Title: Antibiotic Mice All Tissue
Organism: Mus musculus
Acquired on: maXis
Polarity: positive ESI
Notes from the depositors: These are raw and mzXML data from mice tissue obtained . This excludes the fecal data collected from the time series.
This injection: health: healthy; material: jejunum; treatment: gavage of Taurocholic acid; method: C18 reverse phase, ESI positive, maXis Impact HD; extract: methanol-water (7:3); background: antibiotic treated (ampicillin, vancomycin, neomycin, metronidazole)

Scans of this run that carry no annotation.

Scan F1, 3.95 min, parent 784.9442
**dominant** 480.281 / 481.293
**intermediate** 126.022 / 271.139 / 418.210 / 462.267 / 463.282 / 482.282 / 498.294 / 499.302 / 516.310 / 533.273 / 538.289 / 539.292

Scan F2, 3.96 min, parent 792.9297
**dominant** 279.173 / 480.282
**intermediate** 126.024 / 274.192 / 280.173 / 312.184 / 355.262 / 462.271 / 481.285 / 482.275 / 498.293 / 538.293 / 556.197 / 556.319

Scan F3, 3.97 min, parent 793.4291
**dominant** 279.172 / 480.280
**intermediate** 126.023 / 260.139 / 280.168 / 337.255 / 355.248 / 462.271 / 480.185 / 481.290 / 482.286 / 498.295 / 556.337 / 557.327

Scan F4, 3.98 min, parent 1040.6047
**dominant** 480.283 / 481.286 / 498.290 / 516.296 / 1031.599
**intermediate** 462.272 / 482.286 / 531.288 / 532.292 / 533.297 / 538.285 / 539.292 / 1032.605 / 1033.600

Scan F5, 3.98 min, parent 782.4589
**dominant** 480.283
**intermediate** 126.023 / 462.272 / 463.273 / 481.284 / 482.278 / 498.293 / 499.296 / 516.300 / 532.296 / 533.297 / 538.288 / 539.300
**minor** 517.298

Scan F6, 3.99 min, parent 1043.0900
**dominant** 480.279 / 481.284 / 498.293 / 1031.595
**intermediate** 462.274 / 499.296 / 516.312 / 532.294 / 533.302 / 538.293 / 539.292 / 787.902 / 1032.601 / 1033.613

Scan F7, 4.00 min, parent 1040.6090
**dominant** 480.281 / 1031.604
**intermediate** 463.266 / 481.279 / 482.267 / 498.291 / 499.297 / 516.296 / 518.299 / 532.288 / 534.275 / 538.280 / 539.276 / 1032.593

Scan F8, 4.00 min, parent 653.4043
**dominant** 275.210 / 480.281
**intermediate** 126.023 / 161.139 / 276.215 / 355.264 / 462.272 / 463.269 / 481.285 / 498.300
**minor** 173.130 / 499.296 / 552.206 / 572.236

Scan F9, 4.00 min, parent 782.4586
**dominant** 480.281
**intermediate** 462.270 / 481.283 / 482.277 / 498.296 / 516.303 / 517.310 / 532.299 / 533.285 / 538.282 / 539.290
**minor** 530.338 / 533.327 / 534.292

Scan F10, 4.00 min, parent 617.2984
**dominant** 126.022 / 131.085 / 161.137 / 173.132 / 187.073 / 187.150 / 197.111 / 231.131 / 337.254 / 338.261 / 357.136 / 455.987 / 474.271 / 540.028

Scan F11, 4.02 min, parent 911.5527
**dominant** 480.283 / 498.295 / 790.515
**intermediate** 275.209 / 276.215 / 279.167 / 395.219 / 396.233 / 463.282 / 481.290 / 482.296 / 499.302 / 516.295 / 791.522

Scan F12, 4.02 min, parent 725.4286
**dominant** 419.265 / 480.280
**intermediate** 126.019 / 337.259 / 412.240 / 413.236 / 417.257 / 418.246 / 462.280 / 481.289 / 482.276 / 498.292 / 516.300 / 538.289

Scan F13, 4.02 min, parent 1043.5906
**dominant** 480.283 / 498.291 / 1031.594
**intermediate** 462.271 / 480.229 / 481.283 / 499.286 / 516.266 / 516.303 / 538.290 / 539.289 / 545.337 / 1032.589 / 1033.620

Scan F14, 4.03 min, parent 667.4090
**dominant** 303.218 / 480.278
**intermediate** 126.025 / 304.219 / 314.157 / 337.256 / 462.275 / 463.274 / 481.284
**minor** 302.212 / 355.266 / 356.275 / 451.264 / 464.260

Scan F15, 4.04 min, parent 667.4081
**dominant** 303.214
**intermediate** 126.023 / 304.220 / 337.250 / 338.259 / 462.269 / 480.279 / 481.285 / 498.290
**minor** 294.182 / 302.212 / 355.263 / 463.225 / 463.274

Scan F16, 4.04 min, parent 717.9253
**dominant** 404.253 / 480.280 / 481.286
**intermediate** 126.022 / 398.213 / 399.212 / 401.283 / 403.271 / 436.222 / 462.271 / 463.254 / 498.285 / 535.291 / 553.312

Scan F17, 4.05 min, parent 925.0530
**dominant** 480.281
**intermediate** 302.211 / 303.215 / 407.264 / 462.265 / 463.281 / 481.290 / 482.293 / 498.293 / 516.303 / 517.306 / 818.501 / 819.515 / 922.010

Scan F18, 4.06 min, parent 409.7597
**dominant** 175.119 / 303.214
**intermediate** 105.074 / 120.083 / 126.024 / 143.085 / 143.119 / 161.135 / 176.115 / 269.168 / 286.190 / 304.220 / 337.251 / 355.261

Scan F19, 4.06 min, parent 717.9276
**dominant** 398.217 / 404.254 / 462.269 / 480.279
**intermediate** 126.024 / 337.256 / 355.267 / 399.219 / 401.286 / 403.283 / 405.254 / 436.219 / 481.285 / 498.306

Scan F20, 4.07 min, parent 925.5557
**dominant** 303.214 / 480.278 / 922.017
**intermediate** 407.271 / 462.269 / 463.265 / 481.287 / 498.297 / 499.301 / 516.311 / 790.487 / 818.525 / 819.512 / 923.038

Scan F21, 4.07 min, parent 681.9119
**dominant** 332.232 / 480.281
**intermediate** 166.113 / 243.069 / 331.220 / 333.226 / 355.265 / 412.250 / 423.732 / 462.271 / 463.261 / 480.210 / 481.286 / 498.292

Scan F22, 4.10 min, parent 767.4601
**dominant** 480.284 / 503.331
**intermediate** 189.133 / 279.133 / 462.272 / 481.285 / 482.273 / 497.270 / 498.308 / 502.319 / 504.309 / 509.810 / 510.310 / 516.296

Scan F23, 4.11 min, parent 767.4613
**dominant** 480.278
**intermediate** 126.020 / 187.107 / 252.164 / 462.274 / 481.276 / 482.279 / 496.272 / 498.292 / 501.303 / 502.308 / 503.320 / 504.318 / 512.270

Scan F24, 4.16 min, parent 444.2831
**dominant** 177.055 / 267.174 / 372.262
**intermediate** 126.022 / 129.102 / 145.029 / 147.115 / 208.068 / 244.164 / 250.146 / 268.173 / 293.151 / 373.274 / 374.271

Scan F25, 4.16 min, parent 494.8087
**dominant** 126.022 / 244.168 / 335.234 / 337.253 / 353.251 / 355.264 / 460.252 / 462.272 / 473.311 / 473.339 / 480.281 / 493.284
**intermediate** 208.064 / 472.322

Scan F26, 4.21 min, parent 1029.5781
**dominant** 496.275
**intermediate** 462.268 / 478.266 / 479.267 / 480.279 / 481.283 / 497.278 / 498.285 / 514.284
**minor** 460.250 / 463.272 / 499.284 / 515.288 / 516.297

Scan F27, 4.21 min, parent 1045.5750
**dominant** 478.265 / 496.275 / 514.285 / 532.295
**intermediate** 479.272 / 480.275 / 497.276 / 498.284 / 515.290 / 516.291 / 533.297 / 534.304 / 536.275
**minor** 462.269

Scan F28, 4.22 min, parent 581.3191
**dominant** 146.165
**intermediate** 126.023 / 145.096 / 147.167 / 215.141 / 216.145 / 324.192 / 335.241 / 344.184 / 353.243 / 462.278 / 478.276 / 496.269 / 563.288

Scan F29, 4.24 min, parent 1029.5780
**dominant** 462.269 / 480.281 / 498.290 / 516.301
**intermediate** 337.254 / 463.273 / 464.274 / 478.264 / 481.283 / 482.282 / 496.275 / 499.294 / 514.286 / 517.306

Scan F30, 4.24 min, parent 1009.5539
**dominant** 462.271 / 480.279 / 498.290
**intermediate** 337.256 / 463.274 / 464.279 / 478.265 / 481.287 / 493.280 / 496.272 / 497.272 / 499.293 / 516.297 / 517.305

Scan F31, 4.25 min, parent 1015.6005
**dominant** 462.270 / 480.280 / 498.290 / 516.299
**intermediate** 337.253 / 463.274 / 464.273 / 481.281 / 482.290 / 499.292 / 500.298 / 517.301
**minor** 496.273 / 1015.604

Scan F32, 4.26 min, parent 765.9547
**dominant** 462.269 / 480.278 / 498.290
**intermediate** 337.253 / 463.271 / 464.273 / 481.284 / 499.294 / 500.294 / 516.300 / 517.309
**minor** 338.253 / 465.286 / 482.283

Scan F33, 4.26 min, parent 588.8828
**dominant** 146.166 / 462.268
**intermediate** 126.023 / 147.170 / 227.145 / 337.251 / 338.256 / 463.273 / 464.269 / 480.280 / 481.280 / 498.294
**minor** 319.237 / 352.164

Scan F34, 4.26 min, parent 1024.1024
**dominant** 462.265 / 480.277 / 498.288 / 516.301
**intermediate** 463.271 / 480.222 / 481.277 / 499.292 / 500.293 / 517.312 / 518.307 / 1015.609 / 1016.610 / 1017.607

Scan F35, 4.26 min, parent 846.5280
**dominant** 146.165 / 462.269 / 480.274 / 481.281 / 498.290 / 516.297 / 661.458
**intermediate** 337.260 / 463.270 / 464.272 / 499.295 / 517.305 / 656.430 / 662.463

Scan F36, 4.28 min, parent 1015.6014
**dominant** 462.269 / 463.274 / 480.281 / 498.292
**intermediate** 319.238 / 337.255 / 462.206 / 464.271 / 481.283 / 482.291 / 488.329 / 499.291 / 516.301 / 517.295

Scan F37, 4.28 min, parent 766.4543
**dominant** 462.272 / 480.279 / 498.287
**intermediate** 126.022 / 337.261 / 463.269 / 464.287 / 481.281 / 496.275 / 499.291 / 501.333 / 510.299 / 516.299 / 517.300

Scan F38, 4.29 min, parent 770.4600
**dominant** 462.270 / 480.282 / 498.292 / 516.301
**intermediate** 337.252 / 463.272 / 481.286 / 499.293 / 517.301
**minor** 464.273 / 500.287 / 518.296

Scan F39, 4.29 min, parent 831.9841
**dominant** 318.185 / 462.271 / 480.275 / 498.293 / 632.380
**intermediate** 316.228 / 337.251 / 387.207 / 463.276 / 516.301 / 632.305 / 633.371 / 635.392 / 640.441

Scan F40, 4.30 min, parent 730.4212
**dominant** 462.269 / 480.282
**intermediate** 242.146 / 262.121 / 337.248 / 338.259 / 353.188 / 435.271 / 463.281 / 464.268 / 469.284 / 472.766 / 498.287 / 724.390

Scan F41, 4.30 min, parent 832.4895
**dominant** 318.179 / 462.269 / 480.280 / 498.289 / 632.376
**intermediate** 313.159 / 316.225 / 463.270 / 464.267 / 481.274 / 499.300 / 516.299 / 633.370 / 728.426

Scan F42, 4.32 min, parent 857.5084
**dominant** 462.267 / 463.274 / 480.278 / 599.855 / 600.362
**intermediate** 337.253 / 464.269 / 481.279 / 498.291 / 516.301 / 598.832 / 598.876 / 600.875 / 688.398

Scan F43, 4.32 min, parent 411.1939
**dominant** 145.028 / 147.045 / 177.056
**intermediate** 110.074 / 117.033 / 119.049 / 120.073 / 130.063 / 147.108 / 148.051 / 170.061 / 178.065 / 195.112 / 235.145

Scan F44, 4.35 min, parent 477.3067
**dominant** 199.181 / 227.143 / 227.177 / 337.254 / 462.267
**intermediate** 86.099 / 126.021 / 159.119 / 199.148 / 208.064 / 209.131 / 213.167 / 284.123 / 319.245

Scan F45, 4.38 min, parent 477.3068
**dominant** 337.255 / 462.269
**intermediate** 126.022 / 173.133 / 185.133 / 199.149 / 208.062 / 209.132 / 213.165 / 227.143 / 227.176 / 241.157 / 319.243 / 338.257

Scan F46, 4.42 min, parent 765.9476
**dominant** 462.268 / 463.268 / 480.279 / 498.288
**intermediate** 337.254 / 464.270 / 481.283 / 482.284 / 499.293 / 516.300 / 517.305
**minor** 242.146 / 319.242 / 500.293

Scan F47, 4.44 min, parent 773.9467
**dominant** 462.268 / 463.271 / 480.278 / 498.289 / 516.299
**intermediate** 337.253 / 464.268 / 481.281 / 482.279 / 499.292 / 500.290 / 517.301
**minor** 338.254 / 518.304

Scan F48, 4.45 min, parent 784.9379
**dominant** 462.268 / 463.274 / 480.280 / 498.289 / 538.282 / 539.287
**intermediate** 213.160 / 481.283 / 482.285 / 499.291 / 500.291 / 516.306 / 520.271 / 540.272

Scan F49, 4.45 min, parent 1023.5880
**dominant** 462.271 / 480.277 / 498.292 / 516.301 / 1013.583
**intermediate** 463.275 / 481.276 / 499.293 / 500.296 / 507.286 / 517.297 / 518.300 / 1014.575 / 1015.592

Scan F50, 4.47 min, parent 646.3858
**dominant** 215.138
**intermediate** 199.182 / 214.119 / 216.133 / 217.075 / 227.174 / 263.144 / 268.152 / 286.178 / 337.246 / 462.269 / 463.261 / 480.290 / 498.292

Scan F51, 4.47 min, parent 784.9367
**dominant** 462.266 / 480.275 / 498.285 / 538.281
**intermediate** 463.271 / 481.286 / 482.278 / 499.295 / 500.281 / 516.297 / 517.304 / 520.263 / 539.283 / 540.290

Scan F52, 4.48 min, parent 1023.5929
**dominant** 462.265 / 480.275 / 498.287 / 499.296 / 516.298 / 517.302
**intermediate** 463.277 / 481.283 / 482.288 / 500.288 / 518.302 / 1013.573 / 1014.580 / 1015.591

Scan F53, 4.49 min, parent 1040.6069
**dominant** 462.267 / 480.282 / 498.287 / 516.301 / 1031.593 / 1032.611
**intermediate** 463.276 / 481.284 / 499.289 / 517.304 / 533.331 / 538.277 / 539.284 / 1033.589

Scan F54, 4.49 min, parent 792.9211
**dominant** 462.269 / 463.268 / 480.279 / 498.292
**intermediate** 337.196 / 337.247 / 464.263 / 481.283 / 482.280 / 499.294 / 516.296 / 517.305 / 536.245 / 538.290

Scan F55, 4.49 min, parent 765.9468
**dominant** 462.268 / 463.272 / 480.279 / 498.289
**intermediate** 337.254 / 464.272 / 481.285 / 482.273 / 499.290 / 500.290 / 516.299 / 517.292
**minor** 462.192 / 518.308

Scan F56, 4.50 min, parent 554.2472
**dominant** 554.246
**intermediate** 84.078 / 120.081 / 126.020 / 129.105 / 205.159 / 213.162 / 217.150 / 245.136 / 265.103 / 271.198 / 390.125 / 536.227 / 537.242

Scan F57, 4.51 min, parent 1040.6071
**dominant** 480.277 / 498.287 / 516.303 / 533.325 / 1031.595 / 1032.589
**intermediate** 462.263 / 463.274 / 481.281 / 499.296 / 538.281 / 1031.496 / 1033.592 / 1034.583

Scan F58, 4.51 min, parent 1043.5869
**dominant** 498.290 / 516.304 / 1031.597 / 1032.600 / 1033.595
**intermediate** 462.270 / 480.277 / 481.284 / 499.294 / 517.301 / 533.327 / 534.338 / 538.281 / 1034.604

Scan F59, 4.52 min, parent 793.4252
**dominant** 462.264 / 463.266 / 480.281 / 498.289
**intermediate** 337.247 / 464.268 / 481.289 / 482.282 / 499.293 / 500.299 / 516.301 / 538.286 / 539.278
**minor** 518.310

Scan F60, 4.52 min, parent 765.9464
**dominant** 462.265 / 463.271 / 480.276 / 498.287 / 516.304
**intermediate** 337.252 / 464.262 / 465.277 / 481.279 / 482.271 / 499.296 / 517.297 / 518.303
**minor** 500.300

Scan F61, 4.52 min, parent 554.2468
**dominant** 554.243
**intermediate** 104.053 / 120.081 / 121.066 / 171.111 / 185.161 / 187.109 / 196.057 / 213.087 / 312.173 / 375.261 / 536.163 / 536.240 / 537.237

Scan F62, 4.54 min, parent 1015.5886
**dominant** 462.265 / 480.279 / 498.286
**intermediate** 337.251 / 463.265 / 464.281 / 480.216 / 481.277 / 482.281 / 499.294 / 500.285 / 516.296 / 517.307
**minor** 465.277

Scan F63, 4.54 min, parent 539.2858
**dominant** 148.003 / 413.267 / 484.250
**intermediate** 120.080 / 182.081 / 337.256 / 359.236 / 395.259 / 396.260 / 414.267 / 485.254 / 502.262 / 503.264 / 520.271

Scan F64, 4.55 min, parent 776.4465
**dominant** 462.267 / 463.270 / 480.277 / 498.289 / 516.299
**intermediate** 337.251 / 464.271 / 481.280 / 482.278 / 499.292 / 500.290 / 517.302
**minor** 338.255 / 518.301

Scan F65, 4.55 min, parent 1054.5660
**dominant** 462.267 / 480.278 / 498.287 / 538.280
**intermediate** 337.249 / 463.262 / 481.281 / 482.283 / 499.295 / 516.295 / 518.303 / 539.281 / 540.283 / 1031.585

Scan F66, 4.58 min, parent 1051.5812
**dominant** 462.269 / 480.278 / 498.293 / 516.299 / 533.328 / 538.284 / 1031.595 / 1032.600
**intermediate** 463.269 / 481.285 / 499.290 / 517.299 / 1033.609 / 1034.617

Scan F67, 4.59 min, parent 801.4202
**dominant** 462.268 / 480.278 / 498.293
**intermediate** 337.251 / 389.201 / 463.270 / 464.263 / 481.289 / 482.272 / 501.286 / 516.301 / 517.314 / 538.275
**minor** 268.141

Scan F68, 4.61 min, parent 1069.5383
**dominant** 462.263 / 463.269 / 480.281 / 498.287 / 516.304
**intermediate** 337.253 / 481.284 / 499.280 / 518.310 / 538.291 / 1033.520 / 1034.526 / 1051.510 / 1053.511

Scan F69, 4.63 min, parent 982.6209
**dominant** 462.264 / 463.271 / 480.279 / 498.287 / 516.297
**intermediate** 337.257 / 464.274 / 465.265 / 481.280 / 499.290 / 500.289 / 517.296
**minor** 338.253 / 482.282

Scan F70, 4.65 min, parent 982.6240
**dominant** 462.267 / 463.271 / 480.276 / 498.287
**intermediate** 481.278 / 482.286 / 499.293 / 516.298 / 517.296
**minor** 337.248 / 338.257 / 464.266 / 500.285 / 538.284

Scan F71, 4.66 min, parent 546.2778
**dominant** 155.081 / 203.119
**intermediate** 110.073 / 129.106 / 158.103 / 176.110 / 183.148 / 204.123 / 215.142 / 231.118 / 240.170 / 249.111 / 300.131 / 462.269

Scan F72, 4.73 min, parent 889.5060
**dominant** 302.146 / 326.241 / 465.211 / 588.372
**intermediate** 227.174 / 229.154 / 425.309 / 462.264 / 475.286 / 489.303 / 560.378 / 589.369 / 887.420 / 889.516

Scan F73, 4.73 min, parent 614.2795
**dominant** 110.069 / 129.101 / 130.084 / 147.042 / 177.053 / 204.100 / 292.197 / 450.229 / 468.245 / 469.247
**intermediate** 86.094 / 204.130 / 215.136 / 275.170

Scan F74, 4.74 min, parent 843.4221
**dominant** 462.262 / 480.262
**intermediate** 126.025 / 196.095 / 319.239 / 337.250 / 463.263 / 464.264 / 498.280 / 516.286 / 520.265 / 538.265 / 540.797 / 541.278

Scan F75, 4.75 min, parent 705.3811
**dominant** 208.059 / 462.261 / 480.270
**intermediate** 143.114 / 162.051 / 171.109 / 190.047 / 201.124 / 262.114 / 263.134 / 337.250 / 463.261 / 481.275 / 687.318

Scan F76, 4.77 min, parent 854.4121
**dominant** 263.137 / 462.262
**intermediate** 120.063 / 202.121 / 203.131 / 229.153 / 242.182 / 264.138 / 294.140 / 337.250 / 463.266 / 475.169 / 495.256 / 538.269

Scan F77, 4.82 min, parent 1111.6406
**dominant** 520.304 / 521.311 / 556.323
**intermediate** 502.293 / 503.296 / 522.309 / 538.316 / 557.332 / 578.308
**minor** 520.225 / 523.328 / 540.318 / 558.325 / 579.316

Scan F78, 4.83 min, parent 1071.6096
**dominant** 520.304 / 521.309
**intermediate** 462.271 / 480.275 / 498.287 / 502.294 / 503.310 / 516.299 / 522.310 / 523.316 / 538.306 / 556.330 / 557.333
**minor** 539.331

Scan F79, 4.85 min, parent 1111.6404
**dominant** 520.306 / 521.306 / 556.324
**intermediate** 502.298 / 522.313 / 538.314 / 557.331 / 558.341 / 578.298
**minor** 462.255 / 523.328 / 540.322 / 580.312 / 1080.186

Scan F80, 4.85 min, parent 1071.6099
**dominant** 520.305 / 521.308 / 522.318
**intermediate** 462.260 / 480.272 / 498.288 / 502.287 / 504.305 / 516.302 / 523.315 / 538.291 / 556.325 / 557.335 / 558.336

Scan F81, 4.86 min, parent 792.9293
**dominant** 227.171 / 326.240 / 425.308 / 588.370
**intermediate** 199.138 / 199.179 / 263.138 / 362.205 / 397.307 / 426.308 / 475.292 / 489.301 / 523.329 / 560.381

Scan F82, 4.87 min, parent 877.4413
**dominant** 285.153 / 330.124 / 374.202 / 401.165 / 445.238 / 500.237
**intermediate** 257.154 / 260.160 / 375.207 / 446.241 / 462.263 / 587.259 / 747.366 / 747.862

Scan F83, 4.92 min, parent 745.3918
**dominant** 464.280
**intermediate** 246.148 / 247.152 / 462.272 / 463.267 / 465.280 / 480.276 / 482.290 / 483.293 / 500.310
**minor** 189.162 / 246.126 / 302.148 / 464.193

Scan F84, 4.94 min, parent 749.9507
**dominant** 464.281 / 465.284 / 482.291
**intermediate** 466.284 / 483.295 / 500.297
**minor** 462.266 / 467.284 / 484.297 / 501.298

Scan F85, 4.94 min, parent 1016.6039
**dominant** 464.280 / 465.284 / 480.278 / 482.290
**intermediate** 462.268 / 463.269 / 466.281 / 481.276 / 483.294 / 498.289 / 500.301 / 516.299 / 517.307 / 522.282

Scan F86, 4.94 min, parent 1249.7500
**dominant** 500.301 / 999.601 / 1000.602
**intermediate** 464.283 / 465.286 / 466.303 / 482.294 / 483.289 / 498.296 / 501.312 / 965.610 / 997.590 / 1001.612 / 1002.572

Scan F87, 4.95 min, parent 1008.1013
**dominant** 464.282 / 482.290 / 500.303 / 999.599 / 1000.605
**intermediate** 465.284 / 466.279 / 466.306 / 483.287 / 498.289 / 501.301 / 516.291 / 522.284 / 523.286

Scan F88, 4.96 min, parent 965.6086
**dominant** 412.281 / 430.292 / 448.304 / 464.283 / 466.315
**intermediate** 337.253 / 413.286 / 431.298 / 449.306 / 465.281 / 467.316 / 482.289 / 965.599
**minor** 450.312

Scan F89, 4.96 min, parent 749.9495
**dominant** 464.282 / 482.292
**intermediate** 465.285 / 466.282 / 483.294 / 500.303
**minor** 412.287 / 467.282 / 484.297 / 501.303

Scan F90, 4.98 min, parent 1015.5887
**dominant** 464.281 / 465.286 / 480.274 / 482.289 / 498.283 / 500.299 / 501.307 / 516.296 / 999.596 / 1015.591
**intermediate** 483.290 / 517.307 / 522.287 / 1000.603

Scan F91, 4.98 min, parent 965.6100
**dominant** 464.282 / 466.197 / 466.314 / 475.167
**intermediate** 299.135 / 412.286 / 430.292 / 431.294 / 448.309 / 465.287 / 467.202 / 467.328 / 476.170 / 482.294
